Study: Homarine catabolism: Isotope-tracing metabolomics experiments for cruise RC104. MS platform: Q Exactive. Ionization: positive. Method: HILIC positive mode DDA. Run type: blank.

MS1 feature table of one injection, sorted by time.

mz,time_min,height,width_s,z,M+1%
327.9931,14.44,1.4e4,78,-,-
343.9705,14.44,6.7e3,17,-,-
95.0859,14.44,6.3e3,6,-,-
313.1431,14.47,1.1e4,13,-,-
123.0657,14.47,8.8e3,15,-,-
175.1229,14.47,7.5e3,6,-,-
153.0505,14.47,7.1e3,11,-,-
219.0473,14.49,1.2e4,26,-,-
198.1277,14.51,1.3e4,62,-,-
492.3231,14.51,9.0e3,20,-,-
206.9904,14.53,1.5e4,30,-,-
142.9385,14.53,1.1e4,10,-,-
184.0749,14.53,9.3e3,43,-,-
91.5428,14.55,1.5e4,41,-,-
153.9570,14.55,1.2e4,29,-,-
304.9954,14.55,9.4e3,27,-,-
260.9989,14.55,9.0e3,10,-,-
95.0475,14.57,2.3e4,27,-,-
256.2632,14.57,1.5e4,86,-,-
409.9685,14.57,1.3e4,20,-,-
226.1588,14.57,1.3e4,57,-,-
74.5312,14.57,1.1e4,6,-,-
266.0107,14.57,1.0e4,18,-,-
65.0267,14.57,8.7e3,6,-,-
104.1073,14.57,5.9e3,12,-,-
609.8619,14.59,1.7e4,29,-,-
91.0547,14.59,1.6e4,41,-,-
232.9991,14.59,1.5e4,18,-,-
369.9426,14.59,1.5e4,24,-,-
472.8774,14.59,1.2e4,37,-,-
254.9726,14.59,1.1e4,21,-,-
163.9681,14.59,1.1e4,33,-,-
160.0227,14.59,1.1e4,27,-,-
101.0349,14.59,1.0e4,11,-,-
577.9719,14.59,8.9e3,12,-,-
584.8128,14.59,8.0e3,9,-,-
222.1123,14.59,7.1e3,35,-,-
165.1466,14.59,7.1e3,12,-,-
448.8986,14.62,3.2e4,18,-,-
422.8979,14.62,3.2e4,43,-,-
123.0917,14.62,2.9e4,232,-,-
179.9810,14.62,2.7e4,36,-,-
263.9938,14.62,2.6e4,29,-,-
102.5358,14.62,2.2e4,58,-,-
83.0380,14.62,2.1e4,33,-,-
683.8291,14.62,1.1e4,30,-,-
293.9451,14.62,1.1e4,25,-,-
172.0967,14.62,7.7e3,9,-,-
510.8460,14.64,3.1e4,32,-,-
235.9503,14.64,2.5e4,22,-,-
84.0579,14.64,2.3e4,28,-,-
280.9574,14.64,1.6e4,22,-,-
111.5410,14.64,1.5e4,16,-,-
416.0790,14.64,1.4e4,30,-,-
217.1069,14.64,1.3e4,58,-,-
234.1851,14.64,1.2e4,27,-,-
104.0372,14.64,1.1e4,9,-,-
220.0235,14.66,3.4e4,28,-,-
91.0295,14.66,3.3e4,20,-,-
421.9014,14.66,2.8e4,28,-,-
765.4939,14.66,2.7e4,16,-,-
482.9646,14.66,2.7e4,22,-,-
364.0139,14.66,2.6e4,14,-,-
880.4875,14.66,2.1e4,9,-,-
247.0201,14.66,1.8e4,23,-,-
409.9314,14.66,1.5e4,24,-,-
274.2738,14.66,1.4e4,24,-,-
702.8520,14.66,1.4e4,26,-,-
98.0716,14.66,1.3e4,84,-,-
83.0393,14.66,1.3e4,44,-,-
464.8764,14.66,1.2e4,17,-,-
270.9749,14.66,1.2e4,14,-,-
263.0347,14.66,1.1e4,9,-,-
100.0397,14.66,1.1e4,41,-,-
264.0315,14.66,1.1e4,16,-,-
568.8354,14.66,8.9e3,37,-,-
599.9537,14.66,7.4e3,12,-,-
104.0494,14.66,7.4e3,9,-,-
99.5315,14.68,2.8e4,31,-,-
826.8844,14.68,2.5e4,21,-,-
379.9375,14.68,2.4e4,44,-,-
276.0528,14.68,2.4e4,15,-,-
212.0738,14.68,2.3e4,46,-,-
650.4999,14.68,2.1e4,13,1,51
245.0204,14.68,2.1e4,16,-,-
83.5364,14.68,1.9e4,40,-,-
179.0096,14.68,1.9e4,24,-,-
585.8747,14.68,1.9e4,39,-,-
712.9520,14.68,1.7e4,24,-,-
493.9568,14.68,1.5e4,21,-,-
134.0320,14.68,1.4e4,16,-,-
814.8999,14.68,1.4e4,18,-,-
596.9943,14.68,1.3e4,18,-,-
265.0140,14.68,1.1e4,14,-,-
828.8794,14.68,1.1e4,18,-,-
178.9970,14.68,1.1e4,30,-,-
115.0948,14.68,9.4e3,9,-,-
345.9885,14.71,3.4e4,18,-,-
597.9583,14.71,2.4e4,22,-,-
699.9054,14.71,2.2e4,18,-,-
